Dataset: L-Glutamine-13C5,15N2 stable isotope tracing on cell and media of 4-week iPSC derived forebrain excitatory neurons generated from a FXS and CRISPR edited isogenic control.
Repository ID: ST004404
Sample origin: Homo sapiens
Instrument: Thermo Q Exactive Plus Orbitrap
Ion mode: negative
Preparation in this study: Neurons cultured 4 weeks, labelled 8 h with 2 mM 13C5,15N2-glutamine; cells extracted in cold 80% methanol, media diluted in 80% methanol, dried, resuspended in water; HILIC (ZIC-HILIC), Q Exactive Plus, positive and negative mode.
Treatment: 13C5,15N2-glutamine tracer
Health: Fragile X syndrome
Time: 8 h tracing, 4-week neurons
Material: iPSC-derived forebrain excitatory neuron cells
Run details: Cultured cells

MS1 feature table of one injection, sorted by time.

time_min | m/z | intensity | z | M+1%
7.97 | 115.039 | 5.1e5 | - | -
7.97 | 307.084 | 4.2e5 | - | -
7.97 | 205.035 | 4.2e5 | - | -
7.97 | 148.990 | 4.1e5 | - | -
7.97 | 205.052 | 4.0e5 | - | -
7.97 | 99.044 | 3.7e5 | - | -
7.97 | 141.016 | 3.1e5 | - | -
7.97 | 91.777 | 2.0e5 | - | -
7.97 | 221.012 | 1.9e5 | - | -
7.97 | 81.033 | 1.7e5 | - | -
7.97 | 145.050 | 1.6e5 | - | -
7.97 | 108.055 | 1.6e5 | - | -
7.97 | 264.073 | 1.5e5 | - | -
7.97 | 103.027 | 1.5e5 | - | -
7.97 | 367.330 | 1.5e5 | - | -
7.97 | 261.059 | 1.2e5 | - | -
7.97 | 419.086 | 1.1e5 | - | -
7.97 | 115.058 | 1.1e5 | - | -
7.97 | 402.079 | 1.6e5 | - | -
7.97 | 247.063 | 1.4e5 | - | -
7.97 | 550.177 | 1.2e5 | - | -
7.99 | 181.084 | 7.1e5 | - | -
7.99 | 95.979 | 5.1e5 | - | -
7.99 | 137.035 | 4.3e5 | - | -
7.99 | 169.097 | 3.8e5 | - | -
7.99 | 242.052 | 3.2e5 | - | -
7.99 | 191.055 | 2.3e5 | - | -
7.99 | 341.109 | 2.1e5 | - | -
7.99 | 317.119 | 2.0e5 | - | -
7.99 | 95.975 | 1.4e5 | - | -
7.99 | 97.045 | 1.3e5 | - | -
7.99 | 229.540 | 1.2e5 | - | -
7.99 | 267.072 | 1.2e5 | - | -
7.99 | 127.039 | 1.1e5 | - | -
7.99 | 96.984 | 1.1e5 | - | -
8.00 | 366.878 | 1.7e5 | - | -
8.00 | 328.046 | 1.4e5 | - | -
8.00 | 427.072 | 9.6e4 | - | -
8.00 | 367.338 | 9.2e4 | - | -
8.02 | 159.029 | 6.3e5 | - | -
8.02 | 80.964 | 4.8e5 | - | -
8.02 | 269.133 | 4.2e5 | - | -
8.02 | 124.039 | 3.5e5 | - | -
8.02 | 177.040 | 3.4e5 | - | -
8.02 | 141.018 | 3.4e5 | - | -
8.02 | 196.072 | 3.4e5 | - | -
8.02 | 94.028 | 3.3e5 | - | -
8.02 | 123.008 | 2.3e5 | - | -
8.02 | 336.107 | 2.2e5 | - | -
8.02 | 400.165 | 1.9e5 | - | -
8.02 | 109.028 | 1.6e5 | - | -
8.02 | 303.009 | 1.5e5 | - | -
8.02 | 193.086 | 1.5e5 | - | -
8.02 | 77.968 | 1.2e5 | - | -
8.02 | 575.054 | 9.7e4 | - | -
8.02 | 365.052 | 1.5e5 | - | -
8.04 | 221.104 | 4.4e5 | - | -
8.04 | 110.024 | 4.1e5 | - | -
8.04 | 111.008 | 3.7e5 | - | -
8.04 | 326.188 | 2.2e5 | - | -
8.04 | 248.080 | 2.0e5 | - | -
8.04 | 444.087 | 2.0e5 | - | -
8.04 | 346.056 | 1.8e5 | - | -
8.04 | 234.076 | 1.7e5 | - | -
8.04 | 202.072 | 1.6e5 | - | -
8.04 | 473.240 | 1.6e5 | - | -
8.04 | 553.162 | 1.3e5 | - | -
8.04 | 298.156 | 1.2e5 | - | -
8.04 | 393.102 | 1.0e5 | - | -
8.04 | 293.099 | 9.9e4 | - | -
8.04 | 384.119 | 9.5e4 | - | -
8.04 | 445.083 | 7.3e5 | 1 | 22
8.04 | 331.140 | 3.6e5 | - | -
8.04 | 325.125 | 2.9e5 | - | -
8.04 | 280.050 | 1.3e5 | - | -
8.06 | 145.051 | 6.7e5 | - | -
8.06 | 132.056 | 6.3e5 | - | -
8.06 | 331.132 | 6.3e5 | - | -
8.06 | 91.029 | 5.8e5 | - | -
8.06 | 136.050 | 3.7e5 | - | -
8.06 | 118.040 | 3.7e5 | - | -
8.06 | 127.050 | 3.6e5 | - | -
8.06 | 159.066 | 3.2e5 | - | -
8.06 | 153.078 | 2.7e5 | - | -
8.06 | 108.011 | 1.9e5 | - | -
8.06 | 349.117 | 1.7e5 | - | -
8.06 | 97.045 | 1.5e5 | - | -
8.06 | 363.062 | 9.8e4 | - | -
8.07 | 489.189 | 4.7e5 | - | -
8.09 | 146.064 | 4.3e5 | - | -
8.09 | 152.061 | 4.1e5 | - | -
8.09 | 152.082 | 3.9e5 | - | -
8.09 | 542.168 | 3.0e5 | - | -
8.09 | 410.114 | 2.9e5 | - | -
8.09 | 374.092 | 2.7e5 | 1 | 27
8.09 | 153.075 | 2.1e5 | - | -
8.09 | 148.065 | 1.7e5 | - | -
8.09 | 288.076 | 1.4e5 | - | -
8.09 | 226.083 | 1.2e5 | - | -
8.09 | 470.114 | 1.1e5 | - | -
8.09 | 541.171 | 1.0e5 | - | -
8.09 | 270.065 | 2.3e5 | - | -
8.09 | 504.164 | 1.0e5 | - | -
8.09 | 599.248 | 9.1e4 | - | -
8.11 | 150.078 | 7.5e5 | - | -
8.11 | 554.159 | 5.9e5 | - | -
8.11 | 123.055 | 3.3e5 | - | -
8.11 | 165.019 | 3.1e5 | - | -
8.11 | 392.103 | 2.7e5 | - | -
8.11 | 556.159 | 2.5e5 | 1 | 34
8.11 | 129.091 | 2.5e5 | - | -
8.11 | 158.081 | 2.3e5 | - | -
8.11 | 134.056 | 2.2e5 | - | -
8.11 | 102.055 | 1.8e5 | - | -
8.11 | 151.071 | 1.0e5 | - | -
8.11 | 504.182 | 8.8e4 | - | -
8.12 | 457.182 | 1.4e5 | - | -
8.13 | 382.104 | 6.5e5 | - | -
8.13 | 147.055 | 6.0e5 | - | -
8.13 | 124.006 | 4.4e5 | - | -
8.13 | 148.071 | 4.2e5 | - | -
8.13 | 149.068 | 3.7e5 | - | -
8.13 | 150.072 | 2.5e5 | - | -
8.13 | 564.279 | 1.4e5 | - | -
8.13 | 128.047 | 1.4e5 | - | -
8.13 | 314.112 | 9.9e4 | - | -
8.14 | 326.138 | 1.8e5 | - | -
8.16 | 176.056 | 8.2e5 | - | -
8.16 | 121.028 | 5.8e5 | - | -
8.16 | 133.064 | 4.8e5 | - | -
8.16 | 343.109 | 3.5e5 | - | -
8.16 | 176.059 | 3.3e5 | - | -
8.16 | 296.102 | 1.9e5 | - | -
8.16 | 143.070 | 1.7e5 | - | -
8.16 | 149.062 | 1.7e5 | - | -
8.16 | 384.054 | 1.6e5 | - | -
8.16 | 109.041 | 1.0e5 | - | -
8.16 | 320.124 | 8.8e4 | - | -
8.18 | 133.058 | 6.7e5 | - | -
8.18 | 150.065 | 5.7e5 | - | -
8.18 | 322.111 | 4.3e5 | - | -
8.18 | 339.126 | 3.9e5 | - | -
8.18 | 326.131 | 2.6e5 | - | -
8.18 | 105.063 | 2.5e5 | - | -
8.18 | 103.047 | 2.0e5 | - | -
8.18 | 148.059 | 1.7e5 | - | -
8.18 | 677.259 | 1.7e5 | - | -
8.18 | 129.031 | 1.3e5 | - | -
8.18 | 123.901 | 1.2e5 | - | -
8.18 | 514.153 | 1.2e5 | - | -
8.18 | 236.077 | 1.1e5 | - | -
8.19 | 454.138 | 8.0e5 | 1 | 18
8.19 | 655.265 | 2.3e5 | - | -
8.19 | 635.271 | 1.3e5 | - | -
8.19 | 321.115 | 9.4e4 | - | -
8.20 | 133.045 | 8.5e5 | - | -
8.20 | 132.045 | 7.7e5 | - | -
8.20 | 128.034 | 7.6e5 | - | -
8.20 | 480.203 | 6.1e5 | - | -
8.20 | 80.964 | 5.7e5 | - | -
8.20 | 152.134 | 5.3e5 | - | -
8.20 | 152.054 | 5.1e5 | - | -
8.20 | 89.055 | 5.0e5 | - | -
8.20 | 152.092 | 3.6e5 | - | -
8.20 | 101.060 | 2.7e5 | - | -
8.20 | 152.049 | 2.7e5 | - | -
8.20 | 105.050 | 2.5e5 | - | -
8.20 | 453.141 | 2.0e5 | - | -
8.20 | 144.066 | 1.5e5 | - | -
8.20 | 103.039 | 1.5e5 | - | -
8.20 | 518.171 | 1.4e5 | - | -
8.20 | 191.019 | 1.2e5 | - | -
8.20 | 114.018 | 1.1e5 | - | -
8.20 | 243.018 | 9.6e4 | - | -
8.20 | 475.191 | 9.1e4 | - | -
8.21 | 363.161 | 1.5e5 | - | -
8.23 | 305.153 | 7.6e5 | - | -
8.23 | 107.035 | 6.8e5 | - | -
8.23 | 133.051 | 3.9e5 | - | -
8.23 | 222.098 | 2.8e5 | - | -
8.23 | 323.079 | 2.2e5 | 1 | 8
8.23 | 103.034 | 2.1e5 | - | -
8.23 | 239.140 | 1.4e5 | - | -
8.23 | 215.009 | 1.2e5 | - | -
8.23 | 360.011 | 1.1e5 | - | -
8.23 | 274.074 | 1.0e5 | - | -
8.23 | 140.071 | 9.9e4 | - | -
8.23 | 128.071 | 9.5e4 | - | -
8.23 | 164.115 | 9.0e4 | - | -
8.23 | 530.162 | 8.8e4 | 1 | 15
8.23 | 502.197 | 6.2e5 | - | -
8.23 | 441.150 | 3.3e5 | - | -
8.23 | 381.085 | 2.2e5 | 1 | 24
8.23 | 671.242 | 1.0e5 | - | -
8.25 | 136.052 | 1.9e5 | - | -
8.25 | 186.051 | 1.7e5 | - | -
8.25 | 121.051 | 1.6e5 | - | -
8.25 | 123.044 | 1.1e5 | - | -
8.25 | 278.092 | 8.9e4 | - | -
8.26 | 529.158 | 2.7e5 | - | -
8.28 | 131.045 | 5.5e5 | - | -
8.28 | 260.081 | 8.9e4 | - | -
8.30 | 96.976 | 4.2e5 | - | -
8.30 | 361.008 | 3.3e5 | 1 | 10
8.30 | 113.034 | 1.5e5 | - | -
8.30 | 493.188 | 1.4e5 | - | -
8.30 | 152.089 | 1.3e5 | - | -
8.30 | 103.998 | 1.2e5 | - | -
8.32 | 326.038 | 6.0e5 | 1 | 11
8.32 | 93.033 | 5.0e5 | - | -
8.32 | 103.002 | 3.0e5 | - | -
8.32 | 188.056 | 2.5e5 | - | -
8.35 | 496.179 | 3.6e5 | 1 | 25
8.35 | 237.050 | 1.1e5 | - | -
8.35 | 192.066 | 8.9e4 | - | -
8.37 | 136.050 | 3.3e5 | - | -
8.37 | 349.117 | 2.1e5 | - | -
8.37 | 187.062 | 1.5e5 | - | -
8.37 | 111.019 | 1.4e5 | - | -
8.37 | 152.046 | 1.2e5 | - | -
8.37 | 329.125 | 5.5e5 | - | -
8.40 | 371.099 | 8.8e4 | - | -
8.42 | 80.964 | 4.8e5 | - | -
8.42 | 214.047 | 1.4e5 | - | -
8.44 | 115.075 | 5.1e5 | - | -
8.47 | 242.052 | 1.0e5 | - | -
8.47 | 331.114 | 9.8e4 | - | -
8.49 | 302.038 | 1.5e5 | - | -
8.49 | 177.040 | 9.9e4 | - | -
8.51 | 279.098 | 5.9e5 | - | -
8.51 | 136.050 | 3.2e5 | - | -
8.54 | 90.008 | 2.6e5 | - | -
8.54 | 292.085 | 1.9e5 | 1 | 13
8.54 | 253.042 | 1.8e5 | - | -
8.54 | 104.038 | 1.5e5 | - | -
8.54 | 144.014 | 1.4e5 | - | -
8.56 | 232.063 | 1.2e5 | 1 | 24
8.56 | 166.009 | 1.1e5 | - | -
8.59 | 105.037 | 8.1e5 | - | -
8.59 | 281.087 | 5.3e5 | 1 | 10
8.59 | 72.008 | 3.1e5 | - | -
8.59 | 108.041 | 2.5e5 | - | -
8.59 | 105.031 | 2.1e5 | - | -
8.59 | 75.027 | 1.3e5 | - | -
8.59 | 106.068 | 1.0e5 | - | -
8.59 | 285.987 | 9.5e4 | - | -
8.59 | 446.152 | 6.7e5 | 1 | 19
8.61 | 278.001 | 8.5e5 | - | -
8.61 | 136.050 | 3.1e5 | - | -
8.61 | 267.012 | 2.5e5 | 1 | 3
8.61 | 144.027 | 2.0e5 | - | -
8.61 | 297.022 | 1.4e5 | - | -
8.61 | 104.038 | 1.3e5 | - | -
8.61 | 247.130 | 1.1e5 | - | -
8.61 | 216.089 | 8.9e4 | - | -
8.63 | 130.050 | 4.1e5 | - | -
8.63 | 110.035 | 1.9e5 | - | -
8.63 | 175.037 | 1.6e5 | - | -
8.63 | 114.018 | 1.5e5 | - | -
8.63 | 178.053 | 1.0e5 | - | -
8.63 | 166.061 | 9.2e4 | - | -
8.66 | 138.066 | 1.4e5 | - | -
8.68 | 182.058 | 9.1e4 | - | -
8.71 | 147.029 | 3.3e5 | - | -
8.73 | 136.043 | 8.1e5 | 1 | 6
8.73 | 145.051 | 6.9e5 | - | -
8.73 | 91.029 | 6.4e5 | - | -
8.73 | 148.051 | 4.4e5 | - | -
8.73 | 122.035 | 3.8e5 | - | -
8.73 | 120.056 | 3.8e5 | - | -
8.73 | 81.044 | 3.7e5 | - | -
8.73 | 92.024 | 3.6e5 | - | -
8.73 | 118.040 | 3.4e5 | - | -
8.73 | 136.050 | 3.4e5 | - | -
8.73 | 134.035 | 3.3e5 | - | -
8.73 | 121.040 | 3.1e5 | - | -
8.73 | 159.067 | 2.4e5 | - | -
8.73 | 124.051 | 2.3e5 | - | -
8.73 | 107.024 | 2.1e5 | - | -
8.73 | 186.078 | 2.0e5 | - | -
8.73 | 162.066 | 1.9e5 | - | -
8.73 | 108.019 | 1.8e5 | - | -
8.73 | 189.077 | 1.8e5 | - | -
8.73 | 160.061 | 1.6e5 | - | -
8.73 | 125.034 | 1.5e5 | - | -
8.73 | 93.008 | 1.4e5 | - | -
8.73 | 172.062 | 1.4e5 | - | -
8.73 | 173.082 | 1.2e5 | - | -
8.73 | 108.055 | 1.2e5 | - | -
8.73 | 119.024 | 1.1e5 | - | -
8.73 | 116.024 | 1.0e5 | - | -
8.73 | 94.003 | 1.0e5 | - | -
8.73 | 123.019 | 1.0e5 | - | -
8.73 | 139.050 | 1.0e5 | - | -
8.73 | 164.046 | 9.0e4 | - | -
8.73 | 184.062 | 8.9e4 | - | -
8.73 | 91.049 | 8.9e4 | - | -
8.75 | 75.007 | 4.8e5 | - | -
8.75 | 132.029 | 2.0e5 | - | -
8.75 | 469.205 | 1.8e5 | 1 | 24
8.75 | 122.975 | 1.2e5 | - | -
8.78 | 236.077 | 1.1e5 | - | -
8.85 | 176.043 | 2.1e5 | - | -
8.85 | 373.129 | 8.8e4 | 1 | 9
8.90 | 404.105 | 2.4e5 | 1 | 16
8.92 | 154.946 | 6.9e5 | - | -
8.92 | 341.109 | 3.8e5 | 1 | 14
8.92 | 136.051 | 3.0e5 | - | -
8.92 | 134.071 | 9.4e4 | - | -
8.95 | 377.086 | 2.2e5 | 1 | 18
8.95 | 221.067 | 1.0e5 | - | -
8.97 | 281.116 | 1.5e5 | 1 | 3
8.97 | 287.130 | 8.8e4 | - | -
9.02 | 208.028 | 9.3e4 | - | -
9.07 | 278.034 | 1.5e5 | - | -
9.07 | 296.038 | 9.6e4 | - | -
9.09 | 191.019 | 1.3e5 | - | -
9.12 | 136.050 | 1.8e5 | - | -
9.12 | 208.934 | 1.3e5 | - | -
9.14 | 190.017 | 6.7e5 | - | -
9.14 | 96.976 | 2.9e5 | - | -
9.14 | 232.925 | 2.7e5 | - | -
9.14 | 74.992 | 2.0e5 | - | -
9.14 | 212.000 | 1.5e5 | - | -
9.19 | 136.051 | 2.8e5 | - | -
9.24 | 145.013 | 2.7e5 | 1 | 17
9.24 | 150.030 | 1.4e5 | - | -
9.26 | 75.007 | 4.6e5 | - | -
9.26 | 160.024 | 1.0e5 | - | -
9.27 | 260.999 | 5.7e5 | 1 | 9
9.29 | 120.011 | 3.5e5 | - | -
9.29 | 300.991 | 1.5e5 | 1 | 3
9.29 | 151.984 | 1.1e5 | - | -
9.29 | 247.031 | 1.6e5 | - | -
9.36 | 131.034 | 3.5e5 | - | -
9.36 | 93.008 | 1.7e5 | - | -
9.36 | 119.024 | 1.1e5 | - | -
9.36 | 201.078 | 9.8e4 | - | -
9.38 | 187.108 | 2.0e5 | - | -
9.43 | 121.028 | 3.7e5 | - | -
9.43 | 329.133 | 2.1e5 | - | -
9.43 | 103.002 | 2.0e5 | - | -
9.46 | 136.050 | 2.3e5 | - | -
9.46 | 194.038 | 1.5e5 | - | -
9.50 | 113.023 | 5.4e5 | - | -
9.53 | 83.024 | 6.8e5 | - | -
9.53 | 105.018 | 1.4e5 | - | -
9.55 | 163.024 | 3.2e5 | - | -
9.55 | 215.032 | 2.6e5 | - | -
9.55 | 221.012 | 1.1e5 | - | -
9.55 | 217.030 | 1.0e5 | - | -
9.56 | 359.120 | 1.6e5 | 1 | 16
9.58 | 80.964 | 4.8e5 | - | -
9.58 | 201.037 | 2.0e5 | - | -
9.58 | 115.003 | 1.3e5 | - | -
9.58 | 241.031 | 1.1e5 | - | -
9.58 | 137.027 | 1.1e5 | - | -
9.58 | 141.018 | 9.9e4 | - | -
9.60 | 91.029 | 6.0e5 | - | -
9.60 | 131.034 | 4.4e5 | - | -
9.60 | 121.051 | 3.8e5 | - | -
9.60 | 105.045 | 3.5e5 | - | -
9.60 | 157.051 | 3.5e5 | - | -
9.60 | 130.040 | 3.4e5 | - | -
9.60 | 171.067 | 3.1e5 | - | -
9.60 | 175.062 | 2.4e5 | - | -
9.60 | 147.067 | 2.3e5 | - | -
9.60 | 187.062 | 1.6e5 | - | -
9.60 | 144.056 | 1.6e5 | - | -
9.60 | 198.078 | 1.5e5 | - | -
9.60 | 133.040 | 1.5e5 | - | -
9.60 | 200.986 | 1.5e5 | - | -
9.60 | 173.046 | 1.5e5 | - | -
9.60 | 177.078 | 1.5e5 | - | -
9.60 | 146.071 | 1.4e5 | - | -
9.60 | 160.051 | 1.3e5 | - | -
9.60 | 135.055 | 1.2e5 | - | -
9.60 | 114.018 | 1.1e5 | - | -
9.60 | 213.089 | 1.0e5 | - | -
9.60 | 214.073 | 1.0e5 | - | -
9.60 | 174.067 | 9.9e4 | - | -
9.60 | 228.089 | 9.7e4 | - | -
9.60 | 183.067 | 9.1e4 | - | -
9.63 | 165.019 | 1.3e5 | - | -
9.65 | 173.007 | 3.0e5 | - | -
9.65 | 401.070 | 2.9e5 | 1 | 14
9.65 | 169.097 | 2.4e5 | - | -
9.65 | 369.005 | 1.1e5 | - | -
9.67 | 265.050 | 2.6e5 | - | -
9.67 | 347.023 | 2.4e5 | 1 | 12
9.67 | 198.004 | 1.6e5 | - | -
9.70 | 115.075 | 4.8e5 | 1 | 9
9.70 | 228.932 | 1.3e5 | - | -
9.70 | 122.966 | 1.0e5 | - | -
9.70 | 80.010 | 8.9e4 | - | -
9.72 | 74.992 | 2.2e5 | - | -
9.72 | 181.071 | 1.1e5 | - | -
9.75 | 162.959 | 2.7e5 | - | -
9.75 | 191.019 | 1.3e5 | - | -
9.77 | 91.029 | 2.8e5 | - | -
